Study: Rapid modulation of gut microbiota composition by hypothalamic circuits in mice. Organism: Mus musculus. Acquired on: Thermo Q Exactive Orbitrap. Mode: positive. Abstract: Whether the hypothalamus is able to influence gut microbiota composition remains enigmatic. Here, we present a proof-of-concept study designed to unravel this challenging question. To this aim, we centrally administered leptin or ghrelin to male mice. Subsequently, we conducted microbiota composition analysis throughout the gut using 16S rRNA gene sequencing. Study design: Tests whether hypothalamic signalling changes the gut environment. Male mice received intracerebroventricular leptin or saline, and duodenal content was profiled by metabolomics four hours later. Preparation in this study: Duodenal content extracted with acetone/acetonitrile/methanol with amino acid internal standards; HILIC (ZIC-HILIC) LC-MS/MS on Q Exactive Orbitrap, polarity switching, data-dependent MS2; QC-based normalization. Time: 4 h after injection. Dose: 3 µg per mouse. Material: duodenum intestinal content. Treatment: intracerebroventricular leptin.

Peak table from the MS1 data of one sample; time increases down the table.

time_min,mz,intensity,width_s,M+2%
28.25,83.040,2.4e5,19,-
28.25,83.071,7.0e4,45,-
28.25,81.064,5.9e4,206,-
28.30,130.086,1.7e6,16,-
28.30,94.053,5.6e5,122,-
28.30,68.050,4.9e4,453,-
28.36,83.058,6.3e5,55,-
28.36,62.060,4.2e5,55,-
28.36,227.956,5.5e4,154,-
28.36,198.907,4.4e4,135,-
28.36,154.061,4.2e4,331,-
28.41,110.020,1.6e5,183,-
28.41,225.959,9.6e4,93,-
28.41,82.053,7.2e4,13,-
28.41,96.057,6.5e4,141,-
28.41,196.910,5.7e4,122,-
28.46,101.079,1.6e5,585,-
28.46,81.025,6.2e4,254,-
28.52,130.086,1.9e6,29,-
28.52,116.071,1.8e6,13,-
28.52,82.048,8.3e5,32,-
28.52,76.039,7.3e5,157,-
28.52,61.040,5.2e5,67,-
28.52,60.081,4.2e5,74,-
28.52,127.050,5.8e4,147,-
28.52,390.300,4.4e4,202,-
28.52,167.056,4.4e4,77,-
28.57,83.058,8.3e5,16,-
28.57,108.068,6.2e5,29,-
28.57,114.062,9.3e4,86,-
28.57,95.056,5.1e4,244,-
28.62,66.034,2.1e5,58,-
28.62,81.042,1.4e5,35,-
28.62,114.070,7.7e4,61,-
28.62,83.047,4.3e4,64,-
28.68,83.039,1.8e5,45,-
28.68,82.053,8.7e4,61,-
28.78,84.044,1.3e5,23,-
28.84,786.599,4.1e4,99,-
28.89,116.071,1.8e6,22,-
28.89,84.057,1.1e6,67,-
28.89,60.045,8.1e5,58,-
28.89,130.159,7.2e5,51,-
28.89,130.050,4.1e5,106,-
28.89,74.060,3.4e5,96,-
28.89,184.933,1.5e5,160,-
28.89,101.071,1.1e5,106,-
28.89,186.930,8.6e4,189,-
28.89,369.351,7.5e4,93,-
28.89,256.263,7.4e4,102,-
28.89,280.263,7.3e4,54,-
28.89,409.314,5.4e4,186,-
28.89,186.087,4.7e4,32,-
28.95,105.042,1.7e6,45,-
28.95,83.058,8.3e5,35,-
28.95,502.498,1.3e5,222,-
28.95,114.063,9.3e4,77,-
28.95,324.289,8.9e4,222,-
28.95,103.095,7.4e4,96,-
28.95,331.284,4.0e4,99,-
29.05,81.042,1.1e5,26,-
29.05,83.070,6.2e4,64,-
29.10,83.063,7.7e5,61,-
29.10,108.068,6.3e5,58,-
29.26,114.071,8.0e4,16,-
29.26,113.034,6.6e4,90,-
29.26,81.025,4.9e4,93,-
29.32,84.058,8.7e5,32,-
29.32,83.081,2.8e5,16,-
29.32,355.283,4.9e4,102,-
29.37,61.040,5.5e5,48,-
29.37,83.068,7.4e4,19,-
29.42,116.071,1.8e6,32,-
29.42,72.081,6.1e5,58,-
29.42,79.990,4.2e5,22,-
29.42,758.568,5.5e4,115,-
29.48,105.042,1.4e6,13,-
29.48,74.096,8.3e5,109,-
29.48,88.076,5.6e5,234,-
29.48,83.081,3.4e5,41,-
29.48,85.084,2.5e5,96,-
29.48,96.057,6.3e4,58,-
29.53,83.063,6.2e5,45,-
29.53,83.067,1.2e5,48,-
29.58,62.060,4.3e5,106,-
29.58,79.990,4.1e5,22,-
29.58,83.065,1.3e5,29,-
29.58,81.042,1.2e5,29,-
29.64,60.081,3.4e5,13,-
29.64,110.060,5.7e4,103,-
29.64,114.071,5.4e4,19,-
29.69,83.081,1.8e5,19,-
29.69,114.062,7.7e4,64,-
29.80,60.081,3.0e5,16,-
29.85,83.040,1.9e5,23,-
29.90,116.071,1.5e6,13,-
29.90,60.045,3.1e5,16,-
29.96,82.048,7.0e5,19,-
29.96,95.063,4.7e4,71,-
30.12,130.159,6.5e5,35,-
30.12,114.062,6.7e4,81,-
30.17,83.063,4.4e5,39,-
30.17,94.053,4.2e5,16,-
30.17,96.064,4.0e5,19,-
30.17,60.081,3.3e5,19,-
30.17,74.060,2.2e5,16,-
30.23,105.042,8.7e5,16,-
30.23,81.065,4.1e4,55,-
30.39,130.159,6.5e5,16,-
30.39,88.076,4.6e5,16,-
30.44,108.068,5.9e5,61,-
30.44,60.081,3.4e5,19,-
30.49,96.064,4.5e5,32,-
30.49,84.044,1.0e5,42,-
30.49,81.042,1.0e5,23,-
30.49,82.053,6.0e4,19,-
30.60,137.046,8.9e5,93,-
30.60,74.096,8.3e5,45,-
30.60,79.990,4.0e5,35,-
30.60,83.081,1.5e5,42,-
30.60,114.063,6.8e4,68,-
30.66,116.071,1.9e6,68,-
30.66,130.159,8.3e5,16,-
30.66,94.053,4.6e5,29,-
30.66,114.070,7.5e4,35,-
30.71,81.026,4.5e4,32,-
30.76,82.053,7.3e4,77,-
30.87,108.068,5.2e5,13,-
30.92,96.064,3.9e5,19,-
31.08,146.980,1.0e6,411,-
31.08,81.025,4.3e4,58,-
31.14,96.057,5.4e4,77,-
31.19,74.096,8.1e5,58,-
31.19,72.081,6.3e5,64,-
31.19,108.068,5.7e5,45,-
31.19,76.039,5.5e5,42,-
31.19,94.053,4.1e5,58,-
31.19,130.050,1.3e5,32,-
31.19,114.070,7.0e4,29,-
31.25,146.980,1.1e6,13,-
31.25,66.034,1.6e5,32,-
31.25,84.044,1.2e5,58,-
31.25,81.065,4.5e4,32,-
31.30,130.159,8.9e5,39,-
31.30,79.990,4.1e5,64,-
31.30,62.060,3.5e5,152,-
31.30,83.080,1.9e5,19,-
31.30,114.070,6.6e4,39,-
31.41,83.068,4.1e4,29,-
31.46,60.081,3.6e5,26,-
31.51,96.064,3.8e5,13,-
31.51,83.040,1.5e5,32,-
31.78,72.081,6.7e5,23,-
31.78,88.076,5.3e5,29,-
31.78,96.064,4.2e5,26,-
31.78,60.081,3.6e5,23,-
31.78,114.070,6.0e4,36,-
31.78,123.100,4.5e4,93,-
32.05,83.081,1.9e5,32,-
32.05,96.057,6.0e4,36,-
32.11,116.071,1.9e6,29,-
32.11,146.980,1.3e6,55,-
32.11,82.048,7.3e5,49,-
32.11,108.068,5.7e5,16,-
32.11,76.039,5.4e5,52,-
32.11,88.076,5.1e5,20,-
32.11,79.990,4.3e5,33,-
32.11,96.064,4.2e5,13,-
32.16,82.053,6.3e4,26,-
32.16,81.025,5.2e4,97,-
32.33,61.040,2.7e5,55,-
32.38,108.068,6.3e5,26,-
32.38,60.081,3.4e5,26,-
32.38,82.053,6.5e4,29,-
32.43,96.064,4.0e5,26,-
32.43,83.040,1.7e5,39,-
32.43,83.081,1.6e5,32,-
32.60,60.081,3.6e5,19,-
32.70,82.048,6.0e5,10,-
